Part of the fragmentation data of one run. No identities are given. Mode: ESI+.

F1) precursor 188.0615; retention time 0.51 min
97.9681 372
98.0586 457
107.9491 322
113.9610 339
126.0535 508
128.9645 491
131.9762 694
132.9170 474
135.9481 440
142.9945 440
145.9327 440
163.9392 982
180.9855 508
181.9508 999

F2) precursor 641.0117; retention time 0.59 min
137.0620 511
200.9175 441
243.0624 441
254.8854 534
254.9250 511
259.8537 418
269.9683 418
292.9989 674
315.0177 511
361.0185 697
370.8858 488
434.8304 697
454.0008 813
458.4290 465
503.8037 395
505.0012 465
557.7371 418
558.0067 488
574.8450 627
602.0281 999
622.9359 395
641.0162 581

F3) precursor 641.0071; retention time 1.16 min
211.9380 410
246.1404 442
258.8433 377
318.9941 328
395.7924 540
412.9450 508
437.2001 557
453.7885 328
473.7831 360
505.8947 573
510.3826 410
551.4294 344
552.7288 279
576.1446 377
578.7017 262
602.0252 999
619.7797 311

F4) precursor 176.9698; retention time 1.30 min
98.9962 229
114.9687 208
119.0500 999
150.0164 177
153.9487 198
167.1514 166
176.9727 895

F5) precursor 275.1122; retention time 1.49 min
187.0623 91
195.9051 67
199.0966 51
203.0614 103
206.0674 76
231.0882 61
234.9562 73
250.9462 67
252.9563 79
258.0593 85
275.1096 999

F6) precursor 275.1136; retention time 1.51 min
163.0473 500
186.0698 599
231.0893 999
245.8934 599
259.1230 450
270.9352 649

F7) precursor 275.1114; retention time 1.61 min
144.9603 30
163.0620 37
168.8597 30
176.9373 42
181.9137 23
184.8693 35
185.9423 41
188.9333 24
198.9641 49
210.9544 39
223.9447 27
231.0795 126
239.0513 51
259.1073 22
275.1091 999

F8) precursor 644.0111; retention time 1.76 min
152.0554 43
162.0835 48
322.9291 38
356.9117 26
357.0186 38
378.4572 31
402.0127 24
405.9843 26
432.9860 31
436.0482 36
475.0962 48
477.1331 27
497.1233 24
510.9483 28
516.9866 26
524.1254 32
541.1476 36
554.6921 32
562.0145 26
574.8039 26
578.8165 26
584.8571 36
602.0147 136
640.9755 35
641.0460 34
641.4932 36
641.6995 59
644.0150 999

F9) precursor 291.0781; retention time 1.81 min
84.9587 111
119.0043 84
133.0055 77
136.9557 67
168.0940 80
175.0058 111
190.9671 64
196.0651 104
209.0765 97
231.0895 77
233.0386 70
235.9546 97
248.9227 74
265.0964 164
289.0868 999

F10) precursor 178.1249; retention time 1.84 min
114.9695 73
119.0494 396
128.9521 89
130.9975 115
135.9240 73
153.9365 64
178.1241 999

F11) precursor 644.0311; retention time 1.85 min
91.0256 329
247.9187 383
306.9835 315
371.9746 246
378.9646 479
414.8801 315
428.1037 274
438.4322 479
467.0590 274
476.9128 246
521.8574 246
525.0591 274
537.0022 246
542.0180 356
548.7537 219
560.9160 246
575.0660 260
602.0193 356
602.7762 219
619.5828 424
633.0358 274
641.2487 424
641.5016 999

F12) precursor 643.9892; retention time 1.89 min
90.9743 224
134.9706 224
158.1071 189
270.9738 319
301.9019 146
314.6745 370
324.9344 198
383.9817 215
430.6893 284
465.0312 155
485.9442 215
491.0781 181
517.7701 284
517.9990 146
560.8500 189
563.9132 276
591.0917 172
599.2249 198
602.0273 999
638.7518 224
641.0068 981
641.5034 172

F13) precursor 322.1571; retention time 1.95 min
115.0229 102
157.1851 65
175.0191 45
179.0416 52
197.0866 62
217.0124 60
246.2424 75
246.8671 55
263.8869 52
275.1451 94
276.9680 52
277.1029 92
280.1402 65
292.8790 75
295.9799 50
300.0597 84
303.0746 47
303.1443 999
303.2029 65
304.1422 196
305.1446 47
306.0921 55
311.8930 89
322.1532 708

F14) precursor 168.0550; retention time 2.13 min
82.0137 143
84.9602 216
116.9665 67
117.0390 93
119.0029 76
126.0429 196
139.0551 205
143.9919 79
144.9581 67
146.0360 91
147.9400 58
149.0481 88
155.0446 96
162.0042 73
163.0206 53
168.0551 999

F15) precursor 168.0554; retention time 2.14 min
84.9588 88
89.0580 26
97.0951 20
109.0326 20
117.0376 39
126.0409 54
126.9684 25
133.0178 19
133.0997 24
135.0511 80
137.0032 26
139.0504 136
143.9981 20
144.9599 19
146.9930 30
147.0350 41
148.0558 162
150.9904 27
155.0500 99
168.0548 999

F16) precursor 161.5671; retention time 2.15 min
113.0401 242
117.0400 183
118.9996 104
120.9933 157
135.0497 228
139.0499 999
139.1629 202
139.9745 196
141.0526 202
143.0002 157
144.1031 209
145.0118 131
148.0621 183

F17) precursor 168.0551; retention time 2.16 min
82.9466 31
83.9493 45
84.9584 48
100.9949 39
102.9475 33
102.9676 36
125.9879 48
126.0438 218
126.9693 50
127.9765 33
139.0520 305
143.9962 55
145.0177 62
146.0408 36
148.0639 29
148.0778 39
155.0483 48
161.0132 53
162.0100 62
163.0324 48
168.0538 999

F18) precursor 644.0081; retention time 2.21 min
81.0315 87
215.0789 81
276.0852 63
335.8795 60
377.1005 63
411.4481 93
421.1346 63
439.9791 54
444.8125 90
450.9277 60
453.9062 72
456.0078 63
460.9893 81
463.2979 78
525.0178 66
529.7742 54
533.6025 54
539.1074 60
573.0498 51
586.8451 63
599.8982 69
601.9039 60
602.0114 81
620.9626 69
637.9302 111
641.0048 108
642.0045 63
644.0175 999

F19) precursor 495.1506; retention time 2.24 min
84.9615 74
90.9759 101
123.0819 77
149.0084 74
165.0696 74
263.0017 58
296.8143 85
299.9018 48
300.9116 53
329.1466 58
376.2070 69
411.7677 42
415.1796 48
417.8907 50
428.9343 138
444.3085 64
448.9261 42
449.0180 80
458.0123 74
460.8256 64
479.2027 53
493.2852 58
495.1497 999

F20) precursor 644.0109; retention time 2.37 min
137.1378 88
154.0916 58
234.1597 82
246.9258 64
293.0497 99
295.1363 55
378.9525 58
379.1189 76
386.8807 82
435.9236 55
475.0449 53
477.1019 96
489.2048 96
524.6759 58
540.0143 53
542.0416 70
544.1141 55
545.2867 91
559.0738 61
581.9478 82
602.0400 146
620.9426 67
633.2714 91
641.0034 292
644.0094 999

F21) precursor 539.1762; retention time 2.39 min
98.9837 17
133.0882 60
205.0530 29
229.0687 23
238.0236 30
241.0712 20
261.9894 20
275.0847 29
280.9423 19
283.1149 23
289.1188 22
355.1947 18
381.0118 20
405.0619 19
408.7915 24
419.2277 124
420.2051 27
420.2425 38
429.2331 23
438.2320 30
439.2480 31
469.9706 39
476.0248 28
508.2311 29
531.7070 19
534.0076 46
536.1615 18
539.1750 999

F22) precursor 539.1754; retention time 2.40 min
89.0586 15
90.0650 13
152.8742 20
157.9651 18
190.0819 19
194.0265 13
232.0422 14
234.0738 16
267.9410 15
281.9172 14
283.1135 22
339.0789 19
344.9177 16
349.1784 12
407.1897 17
419.2260 167
420.2259 13
429.0262 17
436.2242 16
437.2188 20
439.2363 55
440.2390 17
458.0409 12
476.2083 13
492.9238 12
534.9840 17
536.6913 19
539.1737 999

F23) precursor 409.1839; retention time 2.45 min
407.1884 999
409.1842 418

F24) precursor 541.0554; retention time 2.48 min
116.0305 30
156.0109 467
157.0145 52
271.0313 999
272.0363 101
273.0321 96
274.0268 30
459.2859 32

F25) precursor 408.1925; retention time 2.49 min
349.1851 353
350.1884 51
408.1924 999

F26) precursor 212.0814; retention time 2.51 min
102.9676 44
107.0844 59
108.9324 42
127.0763 44
139.0545 101
161.0643 220
174.0655 59
182.0605 70
183.0823 169
195.1211 46
212.0813 999

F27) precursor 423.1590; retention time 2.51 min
132.0977 29
177.0498 31
181.0349 25
207.0580 21
227.7953 25
230.9508 31
235.0078 32
256.8680 32
285.1079 21
285.6873 34
324.0274 32
324.8079 22
335.1510 29
345.0069 32
349.9241 22
360.8981 52
363.1634 201
364.1718 39
375.9979 25
376.9999 29
383.8368 21
405.0855 22
419.6807 22
421.1699 999
423.1624 561

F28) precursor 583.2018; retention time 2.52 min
89.0600 21
159.1201 17
164.9259 21
177.1158 30
197.0077 18
225.9573 22
239.0938 33
241.0937 21
283.1122 25
298.1406 21
312.7937 18
342.1459 18
463.2505 159
464.2527 99
471.0015 25
481.2568 80
483.2689 83
484.1320 21
484.2760 29
486.9409 24
525.0402 20
535.0427 23
547.1656 26
558.0158 31
565.2521 21
581.0361 18
581.3055 18
583.2000 999

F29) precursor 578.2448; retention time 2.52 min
133.0844 22
187.0366 33
207.0573 22
251.0866 21
274.8560 22
277.0963 59
290.9001 21
293.0722 24
300.9393 22
317.0907 30
321.0906 23
340.8895 22
353.2324 22
376.7149 26
397.0587 21
404.8370 22
455.0774 23
480.0631 29
481.2620 999
482.2638 237
483.2666 52
495.2336 48
496.2290 43
497.2186 57
508.3140 25
513.0015 23
549.5156 31

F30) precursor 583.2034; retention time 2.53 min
124.9989 35
164.9306 25
171.0633 27
196.8994 28
197.0773 33
221.1343 30
237.1463 29
241.0058 32
271.0944 25
272.0011 35
276.1481 31
296.8552 33
314.8793 35
349.9631 28
378.9969 33
419.2255 33
463.2519 145
464.2453 27
480.0122 28
481.2592 63
483.2639 70
484.2501 29
527.1074 29
558.0135 40
567.2742 102
568.2729 53
581.1978 32
583.1999 999

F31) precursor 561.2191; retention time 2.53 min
161.1308 52
182.9811 60
241.0858 62
242.0934 57
292.2083 57
350.8488 73
397.8792 54
443.0958 62
462.3010 57
462.8929 60
463.0070 60
476.3011 96
477.0489 60
481.1178 67
481.2631 999
482.2717 394
483.2794 101
500.9744 65
503.0284 99
523.8153 78
530.5449 67
535.8334 65
543.2194 44
559.2393 52
559.3004 93

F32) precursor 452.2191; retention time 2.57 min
189.0427 28
199.9987 25
285.0908 26
305.1461 48
333.4011 24
344.8808 24
349.1804 34
350.1883 22
407.1862 78
410.6714 22
436.8220 24
452.2166 999

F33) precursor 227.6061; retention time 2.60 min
95.0460 41
95.0839 45
102.0615 35
124.9878 35
126.0466 44
129.9527 42
139.0496 223
142.9986 33
145.0160 95
149.0195 33
152.0539 54
155.0668 36
161.0645 467
163.0290 127
163.9408 36
163.9617 33
181.0418 133
183.0774 674
184.1341 51
187.0287 41
189.0407 125
203.0712 47
205.0917 999
206.8832 65
207.0069 36
207.0551 338
207.0888 60
225.0619 142

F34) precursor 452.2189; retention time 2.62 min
393.2103 551
394.2137 75
395.2104 23
452.2193 999

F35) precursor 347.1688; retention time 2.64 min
89.0561 25
119.0116 34
150.0238 32
173.2132 20
240.0322 32
251.0806 37
272.9173 22
285.1793 36
294.9354 41
301.1229 22
304.9598 33
323.8595 27
331.1665 23
345.0884 66
345.1488 105
347.1678 999

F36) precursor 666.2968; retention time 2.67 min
154.0522 27
179.0069 37
221.0697 27
234.0769 72
241.1922 26
303.1202 25
308.1458 26
341.2008 36
349.0680 26
435.0770 36
447.0701 24
477.4064 24
490.1084 37
497.1232 27
529.1241 24
536.9031 25
566.3531 29
569.0471 37
569.3127 999
570.3186 252
571.3129 78
572.3312 40
585.2800 47
586.2922 26
607.2080 29
628.4600 29
639.0392 26
663.1852 31

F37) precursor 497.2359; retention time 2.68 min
451.2186 19
495.2414 870
497.2369 999

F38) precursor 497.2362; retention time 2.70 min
437.2360 29
495.2403 999
497.2361 793

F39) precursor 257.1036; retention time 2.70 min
121.0490 35
126.1667 37
133.0908 35
138.0314 153
147.0378 360
148.0394 44
159.0470 39
160.0417 98
161.0471 54
162.0446 42
174.0692 37
176.9873 154
178.9975 110
182.0605 345
204.0742 269
205.0184 133
207.0189 37
207.0648 42
222.0175 52
226.0865 82
231.0352 56
232.9887 44
233.9996 39
234.0929 42
239.1490 72
248.0339 55
249.0449 119
257.1047 999

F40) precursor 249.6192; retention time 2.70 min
100.9901 92
126.0437 86
145.0187 198
161.0644 400
163.0293 167
164.0295 45
174.0754 52
174.8772 89
176.0820 48
181.0382 96
183.0779 369
184.0807 92
189.0463 195
196.0808 83
205.0043 66
205.0913 447
207.0563 574
218.1006 103
219.0807 106
225.0656 72
227.1067 999
228.1081 114
229.0995 52
233.0691 223
234.0713 61

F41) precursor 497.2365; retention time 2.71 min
437.2365 107
438.2428 21
495.2419 999
497.2391 151

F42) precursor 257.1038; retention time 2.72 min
89.0628 238
131.0851 68
141.0316 136
146.0355 106
147.0383 571
152.0296 98
158.0265 76
159.0331 91
160.0553 189
161.0664 185
164.9814 102
168.0579 155
180.0044 117
181.0392 110
182.0569 235
183.0801 117
203.0731 216
205.0145 553
205.0898 465
216.9415 79
222.0273 121
226.0837 98
231.0249 227
235.0904 193
239.1523 79
249.0424 182
251.0740 102
257.1053 999

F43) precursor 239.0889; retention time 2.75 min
89.0591 54
133.0864 141
149.9678 68
180.9492 71
218.0153 79
220.9147 105
239.0877 999

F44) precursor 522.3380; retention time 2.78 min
87.0443 25
89.0595 435
133.0858 435
134.0893 34
177.1124 221
178.1163 20
221.1395 69
265.1627 30
309.1934 25
415.2534 21
459.2798 34
503.3065 999
504.3095 241
505.3121 52
520.3330 888
522.3384 53

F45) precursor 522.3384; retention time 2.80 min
87.0434 22
89.0595 401
131.0701 22
133.0859 442
134.0899 31
177.1122 209
221.1388 69
265.1652 37
309.1909 28
353.2183 20
415.2545 27
459.2762 27
503.3061 999
504.3098 234
505.3123 59
520.3326 899
522.3386 47

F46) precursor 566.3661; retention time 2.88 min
89.0593 310
133.0857 325
134.0898 22
177.1127 139
221.1374 42
265.1654 25
309.1916 24
547.3329 674
548.3358 171
549.3387 42
564.3588 999
566.3646 64

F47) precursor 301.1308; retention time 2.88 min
89.0594 195
111.1190 81
116.9711 79
123.9656 90
135.0284 95
138.0334 130
139.0317 90
147.0181 95
147.0390 765
149.0340 117
160.0471 432
161.0661 87
166.0866 79
169.0484 81
182.0586 486
191.0685 95
203.0240 130
204.0712 206
205.0158 269
226.0864 223
227.0825 168
235.0929 81
241.1455 87
249.0440 111
279.1265 84
293.0749 98
297.0600 79
301.1344 999

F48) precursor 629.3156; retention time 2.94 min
300.1683 9
315.1590 14
315.6599 15
316.1617 14
495.2484 11
583.2958 18
611.3477 8
627.2188 8
627.3217 398
629.3148 999

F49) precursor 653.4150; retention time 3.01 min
87.0441 45
89.0594 483
90.0630 25
131.0693 32
133.0856 576
134.0892 42
175.0975 32
177.1126 233
178.1150 25
221.1393 63
265.1650 41
309.1916 38
397.2444 21
591.3616 26
635.3849 963
636.3882 342
637.3915 72
653.4153 999

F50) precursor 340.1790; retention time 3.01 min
89.0593 22
133.0842 9
134.0912 7
144.0737 6
177.1094 8
233.0699 6
329.6952 9
337.1665 5
337.6699 7
338.1758 14
338.6675 6
340.1789 999

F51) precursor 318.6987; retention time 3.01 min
80.0539 180
87.0442 33
89.0595 999
90.0624 45
102.0674 232
107.0691 27
111.0736 88
124.0808 216
131.0698 30
133.0857 888
134.0900 72
142.0919 22
146.0941 133
155.0999 275
164.1060 45
168.1081 39
177.1129 464
199.1268 55
221.1395 96

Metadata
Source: Homo sapiens
Acquired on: maXis
Study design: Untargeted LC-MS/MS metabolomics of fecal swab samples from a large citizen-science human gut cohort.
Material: feces
Extract: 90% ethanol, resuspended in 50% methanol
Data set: AmericanGut3K dataset
Repository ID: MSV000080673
